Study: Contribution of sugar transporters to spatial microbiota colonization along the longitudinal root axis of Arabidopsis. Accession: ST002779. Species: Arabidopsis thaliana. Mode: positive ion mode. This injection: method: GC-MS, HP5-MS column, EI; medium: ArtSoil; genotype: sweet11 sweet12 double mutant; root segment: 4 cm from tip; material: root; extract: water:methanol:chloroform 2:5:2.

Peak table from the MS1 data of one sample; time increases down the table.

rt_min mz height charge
5.11 166.0 1.3e4 1
5.11 94.5 1.3e4 -
5.11 81.0 7.2e3 -
5.11 121.0 4.5e3 -
5.11 162.0 1.4e4 -
5.11 138.0 1.2e4 -
5.11 137.0 1.2e4 -
5.11 208.0 1.1e4 -
5.11 115.0 5.8e3 -
5.11 66.9 4.7e3 -
5.11 139.0 3.5e3 -
5.11 123.0 2.4e3 -
5.12 141.0 8.8e3 -
5.12 113.0 2.9e3 -
5.12 175.0 1.7e3 -
5.12 100.0 1.3e4 -
5.12 99.0 9.1e3 -
5.12 157.0 8.9e3 1
5.12 84.0 2.9e3 -
5.12 237.0 1.8e3 -
5.15 145.0 3.3e3 -
5.15 129.1 3.0e3 -
5.19 221.0 3.2e3 1
5.19 235.0 1.8e3 1
5.20 223.0 1.8e3 -
5.22 173.0 2.9e3 -
5.23 105.0 5.0e3 -
5.23 117.0 9.5e3 -
5.28 189.0 3.6e3 1
5.29 204.1 6.3e3 -
5.29 129.0 2.1e3 -
5.29 205.1 1.7e3 -
5.29 159.0 1.5e4 -
5.29 117.0 6.2e3 -
5.29 97.0 6.1e3 -
5.29 116.0 5.4e3 -
5.29 160.0 3.5e3 -
5.29 228.1 2.9e3 -
5.30 91.0 1.6e4 -
5.30 90.0 1.4e4 -
5.30 63.0 1.3e4 -
5.30 100.0 1.0e4 -
5.30 112.0 7.0e3 -
5.30 61.0 6.7e3 -
5.30 198.0 5.7e3 -
5.30 92.0 4.5e3 -
5.30 62.0 2.9e3 -
5.30 102.0 2.8e3 -
5.31 220.0 2.2e3 -
5.33 81.0 1.5e4 -
5.33 119.0 1.2e4 -
5.33 104.0 9.8e3 -
5.33 123.0 9.0e3 -
5.33 216.0 8.4e3 1
5.33 156.0 7.2e3 -
5.33 96.0 6.3e3 -
5.33 137.0 6.2e3 1
5.33 87.1 5.0e3 -
5.33 124.0 4.2e3 -
5.33 181.1 2.3e3 -
5.33 111.0 2.1e3 -
5.33 83.0 1.9e3 -
5.33 94.9 1.8e3 -
5.34 157.0 1.3e4 1
5.34 177.1 9.8e3 1
5.34 125.0 7.1e3 -
5.34 231.0 4.5e3 -
5.34 114.0 1.9e3 -
5.34 228.0 1.7e3 -
5.36 101.0 3.7e3 -
5.36 150.0 3.1e3 -
5.36 66.9 2.8e3 -
5.38 193.0 5.5e3 1
5.38 159.1 4.6e3 -
5.38 125.0 3.0e3 -
5.38 249.9 3.0e3 -
5.38 139.9 2.6e3 -
5.38 178.9 1.9e3 -
5.39 265.0 1.6e4 1
5.39 133.0 1.4e4 -
5.39 205.0 1.0e4 1
5.39 249.0 1.0e4 -
5.39 175.0 5.8e3 -
5.39 160.0 5.7e3 -
5.39 189.0 4.9e3 -
5.39 251.0 3.8e3 1
5.39 176.9 3.1e3 -
5.39 176.0 2.0e3 -
5.39 160.9 1.8e3 -
5.39 262.1 5.4e3 -
5.42 216.0 8.1e3 1
5.42 93.0 5.1e3 1
5.42 99.0 2.0e3 -
5.44 89.0 8.6e3 -
5.44 119.0 3.8e3 -
5.45 146.1 5.3e3 -
5.46 144.0 3.0e3 -
5.46 121.0 1.9e3 -
5.49 81.0 9.8e3 -
5.49 170.0 2.8e3 -
5.50 155.0 1.1e4 1
5.51 235.0 4.6e3 -
5.52 117.1 1.7e4 -
5.54 85.0 2.1e3 -
5.54 128.0 7.2e3 -
5.54 83.0 2.2e3 -
5.54 129.0 2.0e3 -
5.58 84.0 3.4e3 -
5.61 251.0 2.7e3 1
5.61 204.9 2.1e3 -
5.61 125.0 1.9e3 -
5.61 249.9 1.8e3 -
5.62 265.0 8.8e3 -
5.62 191.0 6.3e3 1
5.62 249.0 5.8e3 -
5.62 192.9 3.0e3 1
5.62 266.0 2.8e3 -
5.62 267.0 2.2e3 1
5.62 176.9 1.7e3 -
5.63 146.1 4.2e3 -
5.64 104.0 8.0e3 -
5.64 89.0 6.2e3 -
5.64 119.0 4.5e3 -
5.69 160.0 2.2e3 -
5.71 167.0 4.1e3 -
5.71 163.0 3.4e3 1
5.71 155.0 3.3e3 1
5.71 274.0 3.0e3 1
5.71 137.0 2.3e3 -
5.71 212.0 2.2e3 1
5.72 220.0 2.6e3 -
5.74 113.0 3.3e3 -
5.74 129.0 4.1e3 -
5.76 66.9 1.8e3 -
5.78 129.1 3.5e3 -
5.78 83.1 2.3e3 -
5.78 99.1 5.4e3 -
5.78 98.1 4.3e3 -
5.78 87.0 3.7e3 -
5.78 71.1 3.3e3 -
5.81 251.0 3.2e3 -
5.83 136.0 7.1e3 1
5.83 150.0 5.1e3 -
5.83 151.1 3.1e3 -
5.84 175.1 8.9e3 1
5.84 86.0 4.7e3 -
5.84 160.1 2.7e3 1
5.84 142.0 1.7e3 -
5.85 115.0 2.6e3 -
5.85 219.1 2.9e3 1
5.86 146.0 3.3e3 -
5.86 129.0 2.1e3 -
5.91 241.0 3.5e3 -
5.91 197.0 3.1e3 1
5.91 120.0 2.9e3 -
5.91 92.0 1.7e3 -
5.92 97.0 4.2e3 -
5.92 112.0 2.2e3 -
5.92 83.0 1.9e3 -
5.92 95.0 1.8e3 -
5.92 122.0 9.3e3 1
5.92 136.0 6.3e3 -
5.92 181.0 4.7e3 1
5.92 137.0 2.3e3 -
5.92 84.0 1.7e3 -
5.92 138.9 1.7e3 -
5.95 191.0 1.6e4 1
5.95 193.0 6.0e3 1
5.95 189.0 5.5e3 1
5.95 280.0 3.2e3 -
5.95 203.0 2.0e3 -
5.95 205.0 1.9e3 -
5.95 279.1 9.8e3 -
5.95 247.0 4.8e3 1
5.95 263.0 4.3e3 1
5.95 265.0 3.6e3 1
5.95 176.9 3.3e3 1
5.95 248.9 1.8e3 -
5.95 210.9 1.8e3 -
5.96 154.0 4.5e3 -
5.98 171.1 4.5e3 1
5.98 115.0 4.1e3 -
5.98 97.0 4.0e3 -
5.98 113.1 3.5e3 -
5.98 87.0 3.4e3 -
6.00 99.1 6.3e3 -
6.00 98.0 5.0e3 -
6.06 174.0 4.8e3 1
6.07 228.0 5.2e3 1
6.09 97.0 4.6e3 -
6.09 128.1 4.5e3 -
6.09 95.0 1.9e3 -
6.12 151.0 8.7e3 1
6.12 166.0 2.7e3 1
6.12 113.0 1.7e3 -
6.12 71.1 5.4e3 -
6.12 85.1 3.9e3 -
6.12 84.0 1.9e3 -
6.13 174.1 8.2e3 -
6.15 119.0 4.5e3 -
